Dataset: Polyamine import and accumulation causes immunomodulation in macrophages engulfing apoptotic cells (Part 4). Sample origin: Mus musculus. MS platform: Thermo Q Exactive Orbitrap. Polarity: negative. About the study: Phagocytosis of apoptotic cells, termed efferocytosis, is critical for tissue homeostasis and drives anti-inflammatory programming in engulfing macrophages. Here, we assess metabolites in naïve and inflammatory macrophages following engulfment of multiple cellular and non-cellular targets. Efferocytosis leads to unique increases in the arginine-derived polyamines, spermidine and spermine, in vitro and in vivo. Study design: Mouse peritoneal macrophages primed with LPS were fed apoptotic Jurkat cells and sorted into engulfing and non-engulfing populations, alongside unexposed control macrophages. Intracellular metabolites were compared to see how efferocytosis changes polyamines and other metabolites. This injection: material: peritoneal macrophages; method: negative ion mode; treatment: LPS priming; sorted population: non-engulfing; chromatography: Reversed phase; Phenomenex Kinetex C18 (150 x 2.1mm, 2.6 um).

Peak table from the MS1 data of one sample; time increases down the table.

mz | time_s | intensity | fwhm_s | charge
193.089 | 105 | 2.5e4 | 2 | -
89.034 | 105 | 2.1e4 | 44 | -
137.054 | 105 | 1.8e4 | 8 | -
132.019 | 105 | 1.7e4 | 4 | -
243.160 | 105 | 2.2e5 | 2 | -
185.117 | 105 | 2.1e5 | 3 | -
249.077 | 105 | 1.4e5 | 2 | -
68.994 | 105 | 1.2e5 | 55 | -
227.041 | 105 | 1.2e5 | 3 | -
497.167 | 105 | 9.0e4 | 2 | -
116.971 | 105 | 8.8e4 | 9 | -
154.050 | 105 | 1.7e4 | 8 | -
122.071 | 105 | 1.5e4 | 3 | -
312.973 | 105 | 1.3e5 | 2 | -
268.983 | 105 | 1.2e5 | 2 | -
236.979 | 105 | 8.8e4 | 2 | -
235.100 | 105 | 5.7e4 | 5 | -
252.073 | 105 | 5.0e4 | 3 | -
519.148 | 105 | 4.2e4 | 2 | -
193.008 | 105 | 3.3e4 | 16 | -
115.989 | 105 | 3.0e4 | 12 | -
118.968 | 105 | 3.0e4 | 11 | -
94.028 | 105 | 3.0e4 | 12 | -
221.085 | 105 | 2.2e4 | 6 | -
144.110 | 105 | 1.7e4 | 4 | -
101.974 | 105 | 1.4e4 | 3 | -
149.054 | 105 | 1.4e4 | 4 | -
255.087 | 106 | 1.1e5 | 2 | 2
179.056 | 106 | 4.7e4 | 12 | -
184.915 | 106 | 4.2e4 | 12 | -
122.023 | 106 | 3.8e4 | 19 | -
141.066 | 106 | 3.8e4 | 10 | -
192.077 | 106 | 3.0e4 | 14 | -
127.005 | 106 | 2.9e4 | 9 | -
112.988 | 106 | 2.8e4 | 6 | -
190.072 | 106 | 2.0e4 | 10 | -
176.082 | 106 | 1.9e4 | 6 | -
158.938 | 106 | 1.8e4 | 5 | -
156.055 | 106 | 1.7e4 | 8 | -
101.059 | 106 | 2.0e5 | 70 | -
87.018 | 106 | 1.8e5 | 65 | -
155.000 | 106 | 1.6e5 | 59 | -
116.933 | 106 | 1.5e5 | 3 | -
498.289 | 106 | 1.2e5 | 2 | 1
157.068 | 106 | 9.5e4 | 4 | -
140.985 | 106 | 7.9e4 | 44 | -
172.097 | 106 | 5.6e4 | 32 | -
112.014 | 106 | 4.2e4 | 10 | -
201.112 | 106 | 4.1e4 | 3 | -
126.029 | 106 | 3.9e4 | 63 | -
126.904 | 106 | 3.7e4 | 58 | -
171.076 | 106 | 3.5e4 | 14 | -
262.095 | 106 | 3.2e4 | 2 | -
267.160 | 106 | 2.8e4 | 1 | -
142.040 | 106 | 2.6e4 | 9 | -
104.010 | 106 | 2.5e4 | 10 | -
83.026 | 106 | 2.4e4 | 5 | -
141.054 | 106 | 2.2e4 | 14 | -
253.111 | 106 | 1.8e4 | 2 | -
102.029 | 106 | 1.8e4 | 10 | -
183.026 | 106 | 1.8e4 | 10 | -
171.040 | 106 | 1.7e4 | 7 | -
128.045 | 106 | 1.6e4 | 56 | -
129.969 | 106 | 1.5e4 | 2 | -
136.014 | 106 | 1.4e4 | 13 | -
318.979 | 106 | 2.0e5 | 2 | -
254.176 | 106 | 1.2e5 | 1 | -
151.050 | 106 | 4.1e4 | 16 | -
249.153 | 106 | 3.9e4 | 2 | -
161.063 | 106 | 3.9e4 | 4 | -
155.045 | 106 | 3.2e4 | 22 | -
88.011 | 106 | 2.1e4 | 16 | -
111.044 | 106 | 2.1e4 | 16 | -
241.057 | 106 | 2.0e4 | 2 | -
80.964 | 106 | 1.9e4 | 16 | -
143.053 | 106 | 1.7e4 | 9 | -
191.093 | 106 | 1.7e4 | 7 | -
142.086 | 106 | 1.5e4 | 2 | -
219.175 | 106 | 1.4e4 | 8 | -
118.028 | 106 | 1.3e4 | 3 | -
310.163 | 107 | 1.5e5 | 1 | -
253.144 | 107 | 3.8e4 | 1 | -
177.094 | 107 | 3.5e4 | 4 | -
198.931 | 107 | 1.8e4 | 9 | -
168.077 | 107 | 1.7e4 | 4 | -
108.044 | 107 | 7.8e4 | 3 | -
136.039 | 107 | 4.4e4 | 3 | -
283.110 | 107 | 4.1e4 | 1 | -
201.149 | 107 | 3.9e4 | 4 | -
447.134 | 107 | 3.3e4 | 1 | -
117.002 | 107 | 3.3e4 | 29 | -
125.899 | 107 | 2.5e4 | 4 | -
88.039 | 107 | 2.3e4 | 18 | -
158.071 | 107 | 2.2e4 | 9 | -
253.056 | 107 | 1.6e4 | 5 | -
188.057 | 107 | 1.5e4 | 4 | -
156.065 | 108 | 1.8e5 | 21 | -
158.081 | 108 | 1.2e5 | 49 | -
101.034 | 108 | 1.1e5 | 64 | -
175.078 | 108 | 1.0e5 | 4 | -
128.070 | 108 | 8.9e4 | 57 | -
157.061 | 108 | 6.1e4 | 13 | -
281.121 | 108 | 5.3e4 | 2 | -
381.047 | 108 | 3.7e4 | 4 | -
144.922 | 108 | 3.1e4 | 15 | -
302.099 | 108 | 3.0e4 | 5 | -
389.068 | 108 | 3.0e4 | 5 | -
341.179 | 108 | 2.9e4 | 3 | -
394.975 | 108 | 2.7e4 | 2 | -
185.154 | 108 | 2.4e4 | 11 | -
283.264 | 108 | 2.3e4 | 21 | -
170.977 | 108 | 2.1e4 | 5 | -
237.062 | 108 | 2.1e4 | 5 | -
73.011 | 108 | 1.8e4 | 6 | -
199.169 | 108 | 1.7e4 | 3 | -
209.084 | 108 | 1.5e4 | 4 | -
182.056 | 108 | 1.5e4 | 3 | -
87.044 | 108 | 2.4e5 | 71 | -
114.018 | 108 | 2.4e5 | 61 | -
307.065 | 108 | 2.0e5 | 5 | 1
368.976 | 108 | 1.7e5 | 1 | -
116.933 | 108 | 1.5e5 | 2 | -
353.070 | 108 | 1.3e5 | 7 | -
143.070 | 108 | 1.3e5 | 27 | -
300.043 | 108 | 1.1e5 | 4 | -
144.065 | 108 | 1.1e5 | 31 | -
321.080 | 108 | 1.0e5 | 6 | -
301.041 | 108 | 8.0e4 | 4 | -
93.000 | 108 | 7.9e4 | 8 | -
367.031 | 108 | 7.9e4 | 4 | -
363.060 | 108 | 7.6e4 | 4 | -
345.049 | 108 | 7.6e4 | 8 | -
377.021 | 108 | 7.2e4 | 4 | -
143.045 | 108 | 7.0e4 | 13 | -
223.100 | 108 | 6.9e4 | 4 | -
127.039 | 108 | 6.2e4 | 29 | -
152.045 | 108 | 5.9e4 | 13 | -
110.071 | 108 | 5.7e4 | 10 | -
116.070 | 108 | 5.1e4 | 31 | -
375.052 | 108 | 4.8e4 | 7 | -
131.070 | 108 | 4.5e4 | 32 | -
169.061 | 108 | 3.7e4 | 17 | -
237.116 | 108 | 3.7e4 | 5 | -
281.088 | 108 | 3.5e4 | 6 | -
155.081 | 108 | 3.0e4 | 5 | -
163.078 | 108 | 2.8e4 | 5 | -
261.059 | 108 | 2.6e4 | 5 | -
197.042 | 108 | 2.5e4 | 10 | -
343.099 | 108 | 2.5e4 | 6 | -
327.163 | 108 | 2.3e4 | 3 | -
191.056 | 108 | 2.1e4 | 12 | -
137.071 | 108 | 2.1e4 | 10 | -
122.071 | 108 | 2.0e4 | 5 | -
222.066 | 108 | 1.9e4 | 5 | -
435.019 | 108 | 1.8e4 | 2 | -
144.029 | 108 | 1.8e4 | 11 | -
180.077 | 108 | 1.6e4 | 11 | -
149.034 | 108 | 1.3e4 | 6 | -
142.050 | 108 | 2.0e5 | 17 | -
137.034 | 108 | 8.9e4 | 23 | -
267.072 | 108 | 6.6e4 | 5 | -
377.076 | 108 | 6.4e4 | 3 | -
111.055 | 108 | 6.3e4 | 14 | -
152.967 | 108 | 4.8e4 | 6 | -
116.042 | 108 | 3.9e4 | 12 | -
112.003 | 108 | 3.5e4 | 55 | -
194.097 | 108 | 3.4e4 | 9 | -
133.059 | 108 | 2.8e4 | 9 | -
160.062 | 108 | 2.2e4 | 10 | -
110.023 | 109 | 1.2e5 | 60 | -
115.005 | 109 | 9.6e4 | 19 | -
178.061 | 109 | 6.8e4 | 12 | -
367.086 | 109 | 5.1e4 | 5 | -
76.968 | 109 | 4.3e4 | 4 | -
257.176 | 109 | 3.7e4 | 2 | -
136.006 | 109 | 3.3e4 | 11 | -
140.034 | 109 | 3.0e4 | 16 | -
152.082 | 109 | 2.7e4 | 11 | -
185.082 | 109 | 2.5e4 | 14 | -
169.011 | 109 | 2.0e4 | 8 | -
162.018 | 109 | 1.7e4 | 3 | -
96.044 | 109 | 1.7e4 | 4 | -
131.043 | 109 | 1.6e4 | 5 | -
295.137 | 109 | 1.4e5 | 2 | -
443.141 | 109 | 1.4e5 | 5 | 1
309.170 | 109 | 1.2e5 | 2 | -
162.055 | 109 | 2.7e4 | 24 | -
117.044 | 109 | 2.4e4 | 10 | -
202.072 | 109 | 2.2e4 | 9 | -
140.070 | 109 | 2.0e4 | 8 | -
327.093 | 109 | 1.7e4 | 4 | -
277.051 | 109 | 1.1e5 | 5 | -
301.103 | 109 | 8.5e4 | 5 | -
476.978 | 109 | 3.9e4 | 1 | -
113.059 | 109 | 3.2e4 | 50 | -
200.093 | 109 | 1.8e4 | 8 | -
135.038 | 109 | 1.7e4 | 4 | -
83.043 | 109 | 1.7e4 | 7 | -
148.061 | 109 | 1.3e4 | 3 | -
130.040 | 110 | 2.0e5 | 14 | -
